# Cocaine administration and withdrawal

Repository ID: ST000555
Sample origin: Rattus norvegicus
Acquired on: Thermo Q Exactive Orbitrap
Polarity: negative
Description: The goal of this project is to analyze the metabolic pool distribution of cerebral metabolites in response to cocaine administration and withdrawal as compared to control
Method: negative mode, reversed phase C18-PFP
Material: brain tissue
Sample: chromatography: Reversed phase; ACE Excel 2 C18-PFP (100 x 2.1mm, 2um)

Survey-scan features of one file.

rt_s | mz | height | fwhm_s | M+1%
327 | 614.6 | 3.7e4 | 3 | -
327 | 794.0 | 1.3e4 | 4 | -
328 | 421.5 | 3.7e4 | 2 | -
328 | 376.3 | 3.6e4 | 2 | -
328 | 315.0 | 3.1e4 | 3 | -
328 | 169.0 | 2.3e4 | 2 | -
328 | 886.2 | 1.8e4 | 3 | -
328 | 549.4 | 1.2e4 | 3 | -
328 | 999.4 | 4.1e4 | 3 | -
328 | 409.4 | 4.0e4 | 3 | -
328 | 404.7 | 3.7e4 | 2 | -
328 | 604.4 | 3.7e4 | 2 | -
328 | 659.6 | 3.6e4 | 3 | -
328 | 945.1 | 3.6e4 | 3 | -
328 | 948.6 | 3.0e4 | 2 | -
328 | 277.4 | 3.0e4 | 3 | -
328 | 123.0 | 2.9e4 | 4 | -
328 | 628.9 | 1.9e4 | 3 | -
328 | 391.4 | 2.4e4 | 2 | -
328 | 392.4 | 1.6e4 | 3 | -
329 | 601.0 | 3.7e4 | 2 | -
329 | 667.5 | 3.4e4 | 2 | -
329 | 662.2 | 2.9e4 | 5 | -
329 | 91.0 | 2.0e4 | 2 | -
329 | 615.5 | 2.0e4 | 2 | -
329 | 481.4 | 1.8e4 | 2 | -
329 | 383.3 | 1.6e4 | 3 | -
329 | 636.3 | 1.3e4 | 3 | -
329 | 348.2 | 1.3e4 | 2 | -
329 | 159.1 | 1.1e4 | 3 | -
329 | 748.5 | 1.0e4 | 2 | -
329 | 87.0 | 7.0e3 | 2 | -
330 | 660.7 | 4.0e4 | 8 | -
330 | 538.6 | 2.9e4 | 3 | -
330 | 937.5 | 2.3e4 | 3 | -
330 | 902.3 | 2.1e4 | 4 | -
330 | 946.4 | 1.8e4 | 4 | -
330 | 823.3 | 1.7e4 | 3 | -
330 | 714.6 | 1.3e4 | 3 | -
330 | 145.0 | 1.3e4 | 3 | -
330 | 121.0 | 1.2e4 | 1 | -
330 | 971.2 | 1.2e4 | 2 | -
330 | 507.4 | 1.1e4 | 2 | -
330 | 199.2 | 1.0e4 | 7 | -
330 | 429.2 | 1.0e4 | 4 | -
330 | 656.7 | 7.2e3 | 6 | -
330 | 138.1 | 6.7e3 | 3 | -
330 | 938.6 | 3.4e4 | 4 | -
330 | 888.3 | 2.7e4 | 6 | -
330 | 900.6 | 2.4e4 | 7 | -
330 | 299.3 | 2.4e4 | 2 | -
330 | 765.1 | 1.9e4 | 1 | -
330 | 415.0 | 1.8e4 | 3 | -
330 | 675.6 | 1.7e4 | 3 | -
330 | 940.8 | 1.6e4 | 3 | -
330 | 795.4 | 1.5e4 | 3 | -
330 | 407.4 | 1.1e4 | 4 | -
330 | 895.0 | 8.8e3 | 4 | -
330 | 761.5 | 3.9e4 | 5 | -
330 | 373.3 | 1.2e4 | 5 | -
330 | 221.1 | 1.2e4 | 2 | -
330 | 164.2 | 1.1e4 | 2 | -
330 | 254.3 | 1.0e4 | 2 | -
330 | 384.6 | 9.4e3 | 2 | -
330 | 683.1 | 9.2e3 | 3 | -
330 | 996.3 | 5.8e3 | 3 | -
331 | 339.3 | 3.2e4 | 2 | -
331 | 972.3 | 2.3e4 | 3 | -
331 | 925.9 | 1.9e4 | 9 | -
331 | 952.0 | 1.7e4 | 3 | -
331 | 340.3 | 1.4e4 | 2 | -
331 | 576.4 | 1.2e4 | 3 | -
331 | 746.5 | 1.1e4 | 2 | -
331 | 408.6 | 7.2e3 | 3 | -
331 | 392.8 | 2.3e4 | 3 | -
331 | 778.4 | 2.0e4 | 2 | -
331 | 577.0 | 2.0e4 | 2 | -
331 | 372.2 | 1.9e4 | 2 | -
331 | 693.2 | 1.5e4 | 4 | -
331 | 312.4 | 1.5e4 | 3 | -
331 | 896.3 | 1.5e4 | 6 | -
331 | 533.9 | 1.3e4 | 3 | -
331 | 912.0 | 1.2e4 | 4 | -
331 | 916.4 | 1.1e4 | 4 | -
331 | 237.2 | 1.0e4 | 2 | -
331 | 959.8 | 9.9e3 | 3 | -
331 | 695.2 | 9.4e3 | 3 | -
331 | 596.7 | 9.3e3 | 3 | -
331 | 820.7 | 5.8e3 | 3 | -
332 | 863.8 | 3.7e4 | 3 | -
332 | 762.7 | 3.7e4 | 8 | -
332 | 861.8 | 3.0e4 | 6 | -
332 | 814.3 | 2.4e4 | 6 | -
332 | 764.2 | 2.4e4 | 7 | -
332 | 808.3 | 2.3e4 | 5 | -
332 | 899.4 | 2.2e4 | 5 | -
332 | 897.3 | 1.4e4 | 6 | -
332 | 688.5 | 1.1e4 | 3 | -
332 | 973.7 | 1.0e4 | 4 | -
332 | 606.9 | 1.0e4 | 4 | -
332 | 892.4 | 9.2e3 | 5 | -
332 | 741.7 | 8.7e3 | 4 | -
332 | 804.5 | 8.1e3 | 3 | -
332 | 584.4 | 7.7e3 | 3 | -
332 | 521.5 | 7.1e3 | 3 | -
332 | 183.2 | 6.8e3 | 4 | -
332 | 628.5 | 6.6e3 | 3 | -
332 | 926.4 | 2.4e4 | 3 | -
332 | 895.7 | 1.3e4 | 4 | -
332 | 710.9 | 1.1e4 | 4 | -
332 | 652.6 | 1.1e4 | 4 | -
332 | 537.3 | 7.4e3 | 3 | -
332 | 435.3 | 6.2e3 | 4 | -
332 | 930.4 | 2.7e4 | 6 | -
332 | 940.3 | 2.0e4 | 4 | -
332 | 943.8 | 1.7e4 | 6 | -
332 | 676.7 | 1.2e4 | 3 | -
332 | 677.7 | 1.1e4 | 4 | -
332 | 782.5 | 1.0e4 | 5 | -
332 | 672.2 | 9.0e3 | 4 | -
332 | 448.4 | 8.5e3 | 10 | -
332 | 617.1 | 7.4e3 | 3 | -
332 | 694.7 | 7.2e3 | 4 | -
332 | 725.5 | 6.8e3 | 2 | -
332 | 709.6 | 6.6e3 | 3 | -
333 | 830.0 | 3.2e4 | 7 | 71
333 | 661.4 | 2.9e4 | 3 | -
333 | 369.4 | 1.2e4 | 12 | -
333 | 662.9 | 1.1e4 | 3 | -
333 | 941.8 | 9.9e3 | 4 | -
333 | 682.7 | 8.5e3 | 3 | -
333 | 947.6 | 7.4e3 | 2 | -
333 | 984.5 | 6.5e3 | 2 | -
333 | 524.4 | 6.3e3 | 6 | -
333 | 914.4 | 2.8e4 | 6 | -
333 | 922.8 | 2.4e4 | 9 | -
333 | 433.2 | 2.1e4 | 2 | -
333 | 633.6 | 1.9e4 | 4 | -
333 | 583.4 | 1.6e4 | 3 | -
333 | 939.7 | 1.6e4 | 5 | -
333 | 979.3 | 1.2e4 | 5 | -
333 | 872.6 | 1.2e4 | 2 | -
333 | 668.5 | 1.2e4 | 3 | 68
333 | 680.6 | 1.1e4 | 3 | -
334 | 905.4 | 3.4e4 | 7 | -
334 | 632.5 | 2.6e4 | 4 | -
334 | 415.4 | 2.0e4 | 5 | -
334 | 599.4 | 1.5e4 | 1 | -
334 | 605.9 | 1.5e4 | 3 | -
334 | 952.8 | 1.3e4 | 4 | -
334 | 653.5 | 1.2e4 | 4 | -
334 | 931.2 | 1.2e4 | 4 | -
334 | 819.1 | 1.1e4 | 5 | -
334 | 845.2 | 9.7e3 | 2 | -
334 | 705.6 | 9.1e3 | 7 | -
334 | 536.4 | 7.8e3 | 5 | -
334 | 201.2 | 6.5e3 | 4 | -
334 | 672.7 | 6.1e3 | 3 | -
334 | 551.8 | 5.6e3 | 3 | -
334 | 721.9 | 4.0e4 | 3 | -
334 | 394.3 | 3.8e4 | 2 | -
334 | 924.7 | 3.5e4 | 10 | -
334 | 937.8 | 2.6e4 | 6 | -
334 | 965.3 | 1.7e4 | 5 | -
334 | 954.1 | 1.7e4 | 3 | -
334 | 582.2 | 1.3e4 | 6 | -
334 | 578.0 | 1.2e4 | 6 | -
334 | 837.6 | 1.1e4 | 6 | -
334 | 481.7 | 1.1e4 | 2 | -
334 | 415.1 | 3.8e4 | 4 | -
334 | 351.3 | 3.8e4 | 2 | 37
334 | 459.4 | 3.8e4 | 4 | -
334 | 416.3 | 3.6e4 | 2 | -
334 | 850.5 | 3.5e4 | 6 | 68
334 | 906.5 | 3.4e4 | 4 | -
334 | 773.6 | 3.3e4 | 5 | -
334 | 718.7 | 3.2e4 | 3 | -
334 | 763.7 | 2.8e4 | 6 | -
334 | 805.2 | 2.7e4 | 3 | -
334 | 967.5 | 2.4e4 | 3 | -
334 | 556.2 | 2.0e4 | 2 | -
334 | 686.6 | 2.0e4 | 1 | -
334 | 715.6 | 2.0e4 | 6 | -
334 | 241.3 | 1.9e4 | 1 | -
334 | 885.7 | 1.8e4 | 1 | -
334 | 461.4 | 1.8e4 | 4 | -
334 | 443.3 | 1.7e4 | 2 | -
334 | 479.5 | 1.6e4 | 4 | -
334 | 360.3 | 1.6e4 | 5 | -
334 | 323.3 | 1.5e4 | 5 | -
334 | 665.4 | 1.5e4 | 3 | -
334 | 862.5 | 1.5e4 | 4 | -
334 | 596.4 | 1.3e4 | 3 | -
334 | 306.4 | 1.2e4 | 2 | -
334 | 609.2 | 1.2e4 | 3 | -
334 | 747.6 | 1.1e4 | 2 | -
334 | 575.9 | 1.0e4 | 2 | -
334 | 744.9 | 6.8e3 | 3 | -
334 | 755.1 | 6.4e3 | 2 | -
334 | 821.6 | 5.9e3 | 3 | -
335 | 517.5 | 3.8e4 | 6 | -
335 | 972.0 | 3.3e4 | 2 | -
335 | 650.6 | 3.2e4 | 2 | 49
335 | 932.4 | 3.1e4 | 3 | 31
335 | 633.9 | 2.8e4 | 2 | -
335 | 818.3 | 2.7e4 | 3 | -
335 | 709.1 | 2.5e4 | 2 | -
335 | 417.4 | 2.2e4 | 3 | -
335 | 630.8 | 2.2e4 | 2 | -
335 | 438.8 | 2.1e4 | 3 | -
335 | 561.5 | 1.9e4 | 2 | -
335 | 774.1 | 1.8e4 | 4 | -
335 | 867.9 | 1.7e4 | 3 | -
335 | 519.3 | 1.5e4 | 4 | -
335 | 793.6 | 1.3e4 | 3 | -
335 | 437.4 | 1.1e4 | 1 | -
335 | 362.6 | 1.1e4 | 3 | -
335 | 707.9 | 1.1e4 | 3 | -
335 | 625.5 | 1.1e4 | 2 | -
335 | 485.2 | 1.0e4 | 2 | -
335 | 643.4 | 1.0e4 | 6 | -
335 | 242.3 | 9.7e3 | 4 | -
335 | 960.4 | 9.4e3 | 2 | -
335 | 865.6 | 3.8e4 | 4 | -
335 | 423.5 | 3.3e4 | 6 | 34
335 | 600.5 | 3.2e4 | 2 | -
335 | 431.3 | 2.6e4 | 2 | -
335 | 613.4 | 2.3e4 | 2 | -
335 | 480.4 | 2.1e4 | 2 | -
335 | 698.7 | 2.0e4 | 6 | -
335 | 859.9 | 2.0e4 | 3 | -
335 | 618.0 | 1.7e4 | 3 | -
335 | 225.3 | 1.7e4 | 5 | -
335 | 439.2 | 1.7e4 | 2 | -
335 | 314.5 | 1.6e4 | 2 | -
335 | 354.6 | 1.6e4 | 6 | -
335 | 398.3 | 1.4e4 | 3 | -
335 | 509.6 | 1.3e4 | 6 | -
335 | 969.9 | 1.2e4 | 7 | -
335 | 693.6 | 1.2e4 | 4 | -
335 | 679.4 | 1.2e4 | 4 | -
335 | 786.7 | 1.1e4 | 3 | -
335 | 482.9 | 9.6e3 | 2 | -
335 | 642.4 | 7.6e3 | 9 | -
335 | 486.0 | 7.2e3 | 3 | -
335 | 287.4 | 6.0e3 | 4 | -
336 | 353.4 | 3.6e4 | 3 | -
336 | 869.2 | 2.1e4 | 4 | -
336 | 259.3 | 2.0e4 | 4 | -
336 | 863.6 | 1.9e4 | 7 | -
336 | 898.8 | 1.8e4 | 3 | -
336 | 819.7 | 1.7e4 | 4 | -
336 | 918.4 | 1.7e4 | 4 | -
336 | 227.3 | 1.7e4 | 3 | -
336 | 671.3 | 1.6e4 | 3 | -
336 | 606.7 | 1.5e4 | 3 | -
336 | 231.2 | 1.5e4 | 4 | -
336 | 794.3 | 1.1e4 | 6 | -
336 | 908.3 | 1.0e4 | 4 | -
336 | 399.2 | 9.5e3 | 4 | -
336 | 553.1 | 9.1e3 | 4 | -
336 | 824.5 | 3.0e4 | 5 | 47
336 | 563.6 | 2.8e4 | 2 | -
336 | 473.5 | 2.8e4 | 2 | -
336 | 889.7 | 2.8e4 | 3 | -
336 | 945.9 | 2.6e4 | 2 | -
336 | 616.9 | 2.5e4 | 3 | -
336 | 940.4 | 2.4e4 | 3 | -
336 | 870.9 | 2.4e4 | 3 | 65
336 | 171.1 | 2.2e4 | 3 | -
336 | 213.0 | 2.2e4 | 2 | -
336 | 493.4 | 1.9e4 | 2 | -
336 | 915.0 | 1.8e4 | 4 | -
336 | 811.3 | 1.8e4 | 5 | 59
336 | 516.7 | 1.6e4 | 2 | -
336 | 579.2 | 1.5e4 | 4 | -
336 | 85.1 | 1.3e4 | 2 | -
336 | 389.3 | 1.3e4 | 5 | -
336 | 406.4 | 1.2e4 | 10 | -
336 | 135.1 | 1.0e4 | 2 | -
336 | 959.4 | 9.9e3 | 4 | -
336 | 720.7 | 9.5e3 | 5 | -
336 | 429.2 | 8.3e3 | 3 | -
336 | 355.6 | 8.1e3 | 3 | -
336 | 348.4 | 7.6e3 | 3 | -
336 | 435.5 | 6.9e3 | 2 | -
336 | 237.3 | 5.6e3 | 2 | -
336 | 392.8 | 4.1e4 | 2 | -
336 | 876.4 | 4.1e4 | 3 | 74
336 | 864.2 | 3.8e4 | 2 | -
336 | 367.0 | 3.8e4 | 2 | -
336 | 628.9 | 2.6e4 | 2 | -
336 | 564.6 | 2.6e4 | 8 | -
336 | 374.9 | 2.3e4 | 3 | -
336 | 440.7 | 2.3e4 | 3 | -
336 | 814.5 | 2.3e4 | 6 | -
336 | 847.1 | 2.2e4 | 3 | -
336 | 859.6 | 2.0e4 | 2 | -
336 | 993.3 | 2.0e4 | 2 | -
336 | 731.5 | 2.0e4 | 4 | 69
336 | 922.3 | 2.0e4 | 4 | -
336 | 956.3 | 2.0e4 | 3 | -
336 | 846.0 | 1.6e4 | 3 | -
336 | 397.2 | 1.5e4 | 3 | -
336 | 384.5 | 1.5e4 | 2 | -
336 | 862.8 | 1.4e4 | 7 | -
336 | 921.2 | 1.3e4 | 3 | -
336 | 321.3 | 1.2e4 | 2 | -
336 | 523.3 | 1.2e4 | 2 | -
336 | 525.6 | 1.2e4 | 4 | -
336 | 169.0 | 1.1e4 | 3 | -
336 | 960.0 | 1.1e4 | 2 | -
336 | 984.6 | 1.0e4 | 3 | -
336 | 466.3 | 1.0e4 | 4 | -
336 | 455.3 | 9.9e3 | 5 | -
336 | 263.4 | 9.6e3 | 3 | -
336 | 418.2 | 7.6e3 | 4 | -
336 | 130.1 | 7.2e3 | 2 | -
336 | 465.4 | 5.9e3 | 3 | -
337 | 830.4 | 4.1e4 | 3 | -
337 | 978.8 | 4.1e4 | 1 | -
337 | 881.5 | 3.5e4 | 3 | -
337 | 781.5 | 2.7e4 | 2 | -
337 | 629.3 | 2.6e4 | 4 | -
337 | 509.4 | 2.2e4 | 2 | -
337 | 822.0 | 2.1e4 | 3 | -
337 | 684.7 | 2.0e4 | 2 | -
337 | 920.8 | 1.9e4 | 2 | 50
337 | 579.9 | 1.8e4 | 2 | -
337 | 871.2 | 1.6e4 | 3 | -
337 | 869.8 | 1.5e4 | 4 | -
337 | 691.3 | 1.5e4 | 2 | -
337 | 737.4 | 1.4e4 | 5 | -
337 | 708.5 | 1.3e4 | 3 | -
337 | 673.1 | 1.3e4 | 3 | -
337 | 736.4 | 1.2e4 | 4 | -
337 | 239.3 | 1.1e4 | 2 | -
337 | 592.6 | 1.0e4 | 4 | -
337 | 294.3 | 8.3e3 | 2 | -
337 | 576.3 | 7.9e3 | 7 | -
337 | 666.7 | 6.3e3 | 4 | -
337 | 578.0 | 3.7e4 | 2 | -
337 | 890.2 | 3.3e4 | 8 | -
337 | 701.7 | 1.9e4 | 2 | 44
337 | 475.3 | 1.9e4 | 2 | -
337 | 948.1 | 1.5e4 | 6 | -
337 | 885.6 | 1.4e4 | 4 | -
337 | 772.2 | 1.3e4 | 3 | -
337 | 913.8 | 1.2e4 | 2 | -
337 | 792.7 | 1.2e4 | 3 | -
337 | 481.3 | 1.2e4 | 3 | -
337 | 689.6 | 1.1e4 | 4 | -
337 | 663.5 | 9.8e3 | 4 | -
337 | 631.9 | 9.5e3 | 5 | -
337 | 609.6 | 9.1e3 | 3 | -
337 | 787.1 | 8.5e3 | 2 | -
337 | 482.3 | 8.1e3 | 4 | -
337 | 716.6 | 7.5e3 | 5 | -
337 | 838.5 | 7.1e3 | 5 | -
337 | 326.5 | 6.9e3 | 5 | -
337 | 507.6 | 5.9e3 | 5 | -
338 | 334.4 | 2.5e4 | 6 | -
338 | 888.0 | 2.1e4 | 4 | -
338 | 901.2 | 2.0e4 | 3 | -
338 | 789.4 | 1.7e4 | 2 | -
338 | 780.5 | 1.6e4 | 3 | -
338 | 848.1 | 1.3e4 | 6 | -
338 | 810.4 | 1.2e4 | 3 | -
338 | 802.7 | 1.2e4 | 5 | -
338 | 989.1 | 9.5e3 | 3 | -
338 | 999.6 | 7.3e3 | 2 | -
338 | 744.4 | 6.6e3 | 3 | -
338 | 752.8 | 5.9e3 | 4 | -
338 | 601.5 | 1.5e4 | 2 | -
338 | 808.2 | 1.5e4 | 4 | -
338 | 324.4 | 1.3e4 | 3 | -
338 | 900.0 | 1.1e4 | 2 | -
338 | 183.2 | 7.2e3 | 10 | -
338 | 623.5 | 6.1e3 | 4 | -
338 | 788.5 | 6.1e3 | 4 | -
338 | 724.5 | 4.1e4 | 11 | 28
338 | 347.4 | 3.3e4 | 12 | -
338 | 647.7 | 2.0e4 | 3 | -
338 | 280.4 | 1.6e4 | 4 | -
338 | 978.2 | 1.5e4 | 7 | -
338 | 745.5 | 1.4e4 | 4 | -
338 | 547.5 | 1.3e4 | 3 | -
338 | 892.3 | 1.1e4 | 3 | -
338 | 981.5 | 1.1e4 | 5 | 38
338 | 886.6 | 9.9e3 | 2 | -
338 | 595.4 | 9.5e3 | 3 | -
338 | 587.6 | 7.6e3 | 2 | -
338 | 586.6 | 7.0e3 | 4 | -
338 | 593.6 | 6.6e3 | 4 | -
339 | 784.5 | 3.9e4 | 6 | 58
339 | 359.4 | 3.6e4 | 2 | -
339 | 293.2 | 1.2e4 | 2 | -
339 | 289.3 | 1.0e4 | 3 | -
339 | 584.0 | 9.7e3 | 3 | -
339 | 694.8 | 9.4e3 | 3 | -
